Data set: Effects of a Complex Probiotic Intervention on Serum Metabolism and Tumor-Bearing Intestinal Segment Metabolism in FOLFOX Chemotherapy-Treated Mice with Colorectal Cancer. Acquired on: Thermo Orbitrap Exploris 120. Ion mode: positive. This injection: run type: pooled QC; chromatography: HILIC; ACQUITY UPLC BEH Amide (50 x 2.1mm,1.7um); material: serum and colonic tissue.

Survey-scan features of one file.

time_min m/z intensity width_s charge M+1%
0.37 126.102 5.1e5 4 - -
0.37 99.055 4.7e5 3 - -
0.37 88.050 4.6e5 3 - -
0.37 90.091 3.5e5 14 - -
0.37 137.046 3.3e5 3 - -
0.38 233.129 3.2e6 3 1 19
0.38 281.196 2.9e6 5 - -
0.38 316.223 2.6e6 5 1 15
0.38 255.065 2.4e6 3 - -
0.38 285.075 2.3e6 3 - -
0.38 231.058 1.6e6 5 - -
0.38 265.064 1.5e6 3 - -
0.38 245.136 1.4e6 5 - -
0.38 326.305 1.4e6 3 - -
0.38 342.248 1.2e6 5 - -
0.38 308.160 1.2e6 3 - -
0.38 72.081 1.2e6 7 - -
0.38 324.289 1.1e6 3 - -
0.38 246.069 1.0e6 5 - -
0.38 321.242 9.9e5 3 - -
0.38 348.290 9.9e5 3 - -
0.38 247.053 9.6e5 5 - -
0.38 137.071 6.4e5 5 - -
0.38 179.128 5.8e5 5 - -
0.38 343.226 5.7e5 5 - -
0.38 157.076 5.6e5 5 - -
0.38 381.311 5.5e5 3 - -
0.38 146.060 5.1e5 9 - -
0.38 177.066 5.0e5 5 - -
0.38 350.207 4.8e5 3 - -
0.38 320.163 4.7e5 4 - -
0.38 168.065 4.7e5 6 - -
0.38 261.110 4.4e5 3 - -
0.38 124.087 3.8e5 3 - -
0.38 130.086 3.8e5 4 - -
0.39 83.060 3.5e6 7 - -
0.39 125.071 3.0e6 3 - -
0.39 267.180 2.9e6 3 - -
0.39 235.111 2.4e6 3 - -
0.39 346.233 2.2e6 3 - -
0.39 116.070 1.5e6 5 - -
0.39 252.157 1.3e6 3 - -
0.39 347.230 1.3e6 2 - -
0.39 158.060 1.3e6 4 - -
0.39 204.065 1.3e6 7 - -
0.39 288.192 1.2e6 4 - -
0.39 428.285 1.0e6 3 - -
0.39 472.311 1.0e6 2 - -
0.39 174.079 8.7e5 3 - -
0.39 129.102 8.1e5 3 - -
0.39 289.162 8.0e5 3 - -
0.39 276.134 8.0e5 3 - -
0.39 261.069 7.5e5 3 - -
0.39 114.091 6.5e5 5 - -
0.39 215.139 6.2e5 3 - -
0.39 205.060 6.1e5 5 - -
0.39 325.223 6.0e5 3 - -
0.39 319.226 5.9e5 13 - -
0.39 174.055 5.7e5 6 - -
0.39 187.144 5.2e5 6 - -
0.39 192.065 5.1e5 3 - -
0.39 334.179 4.8e5 3 - -
0.40 303.232 3.7e6 3 - -
0.40 243.170 3.6e6 3 - -
0.40 231.120 1.4e6 3 - -
0.40 328.233 1.3e6 3 - -
0.40 229.154 1.0e6 3 - -
0.40 312.238 9.4e5 8 - -
0.40 162.055 8.4e5 7 - -
0.40 254.196 6.9e5 3 - -
0.40 348.192 5.9e5 2 - -
0.40 386.274 5.6e5 4 - -
0.40 295.227 5.5e5 3 - -
0.40 337.237 5.0e5 10 - -
0.40 366.201 4.6e5 3 - -
0.41 332.218 2.8e6 3 - -
0.41 577.519 2.6e6 2 - -
0.41 792.577 2.2e6 2 1 35
0.41 368.261 2.2e6 2 - -
0.41 435.286 2.1e6 2 - -
0.41 372.293 1.9e6 3 - -
0.41 251.105 1.9e6 3 - -
0.41 771.515 1.8e6 4 - -
0.41 192.159 1.5e6 3 - -
0.41 385.212 1.4e6 3 - -
0.41 150.055 1.4e6 4 - -
0.41 788.547 1.4e6 7 1 46
0.41 288.289 1.3e6 3 - -
0.41 787.488 1.2e6 2 - -
0.41 182.081 6.8e5 5 - -
0.41 270.191 6.8e5 4 - -
0.41 294.145 6.4e5 5 - -
0.41 339.252 4.7e5 4 - -
0.41 345.243 3.1e5 5 - -
0.42 256.264 8.8e5 3 - -
0.42 74.060 6.9e5 7 - -
0.42 360.254 6.6e5 3 - -
0.42 165.102 5.5e5 3 - -
0.42 91.054 4.5e5 7 - -
0.42 314.217 3.5e5 4 - -
0.43 205.118 2.7e6 9 - -
0.43 796.584 1.5e6 3 - -
0.43 89.071 1.5e6 3 - -
0.43 463.214 1.3e6 2 - -
0.43 263.200 6.5e5 3 - -
0.43 467.277 5.0e5 5 - -
0.43 260.258 4.3e5 3 - -
0.43 383.219 3.7e5 5 - -
0.43 507.269 2.9e5 5 - -
0.43 718.539 2.6e5 4 - -
0.43 540.447 2.5e5 5 - -
0.45 246.242 3.1e6 3 1 14
0.45 233.078 2.9e6 3 - -
0.45 314.207 2.7e6 4 1 18
0.45 301.119 2.4e6 3 - -
0.45 279.137 2.3e6 5 1 9
0.45 700.572 1.9e6 2 - -
0.45 768.553 1.5e6 5 1 54
0.45 212.149 1.5e6 3 - -
0.45 286.310 1.5e6 3 - -
0.45 214.180 7.9e5 4 - -
0.45 218.092 7.5e5 7 - -
0.45 334.143 7.4e5 3 - -
0.45 368.352 7.2e5 5 - -
0.45 537.259 7.1e5 3 - -
0.45 772.583 6.8e5 3 - -
0.45 439.319 5.8e5 3 - -
0.45 373.244 5.4e5 4 - -
0.45 232.190 5.2e5 3 - -
0.45 394.259 5.0e5 5 - -
0.45 133.086 4.0e5 3 - -
0.45 284.331 3.9e5 4 - -
0.45 747.571 3.8e5 3 - -
0.45 399.214 3.8e5 3 - -
0.45 560.358 3.5e5 4 - -
0.46 363.082 3.6e6 3 1 15
0.46 256.175 3.4e6 4 1 9
0.46 284.206 3.1e6 3 1 17
0.46 283.128 2.7e6 3 - -
0.46 277.104 2.6e6 3 - -
0.46 279.097 2.4e6 3 - -
0.46 173.078 2.3e6 3 - -
0.46 124.052 2.2e6 3 - -
0.46 149.074 1.8e6 4 - -
0.46 168.123 1.1e6 3 - -
0.46 336.167 1.0e6 3 - -
0.46 482.360 1.0e6 6 1 30
0.46 533.335 8.7e5 3 - -
0.46 317.093 7.5e5 3 - -
0.46 80.049 6.9e5 3 - -
0.46 89.060 6.7e5 3 - -
0.46 459.284 6.6e5 3 - -
0.46 342.336 6.0e5 5 - -
0.46 422.290 6.0e5 7 - -
0.46 189.052 5.4e5 3 - -
0.46 433.269 4.4e5 5 - -
0.46 745.556 4.3e5 3 - -
0.46 325.216 4.1e5 7 - -
0.46 395.108 3.9e5 5 - -
0.46 548.363 3.2e5 3 - -
0.46 427.299 2.8e5 5 - -
0.47 411.287 2.6e6 4 - -
0.47 321.131 1.5e6 3 - -
0.47 300.191 1.4e6 6 - -
0.47 318.148 1.0e6 5 - -
0.47 102.055 9.0e5 3 - -
0.47 305.157 8.1e5 4 - -
0.47 337.104 7.9e5 3 - -
0.47 299.149 4.1e5 3 - -
0.47 313.237 3.8e5 7 - -
0.47 81.045 3.1e5 10 - -
0.47 278.116 2.7e5 3 - -
0.48 131.118 1.7e6 4 - -
0.48 130.086 1.6e6 3 - -
0.48 328.321 1.5e6 4 1 18
0.48 290.171 1.1e6 5 - -
0.48 86.096 9.5e5 5 - -
0.48 349.208 7.4e5 4 - -
0.48 304.150 5.3e5 4 - -
0.48 286.140 5.0e5 3 - -
0.48 299.200 3.0e5 7 - -
0.49 290.269 3.1e6 3 1 14
0.49 235.107 2.7e6 3 - -
0.49 246.152 2.6e6 4 1 11
0.49 370.258 2.2e6 7 1 24
0.49 218.211 1.7e6 4 - -
0.49 235.128 1.5e6 5 - -
0.49 513.317 1.2e6 3 1 30
0.49 375.214 9.8e5 5 1 26
0.49 171.149 9.1e5 15 - -
0.49 456.345 7.9e5 5 - -
0.49 323.069 5.8e5 3 - -
0.49 280.165 5.4e5 3 - -
0.49 493.225 5.3e5 3 - -
0.49 214.155 4.0e5 3 - -
0.49 206.138 3.8e5 3 - -
0.49 310.310 3.7e5 3 - -
0.49 244.136 3.3e5 3 - -
0.49 257.089 3.1e5 3 - -
0.49 156.102 2.7e5 3 - -
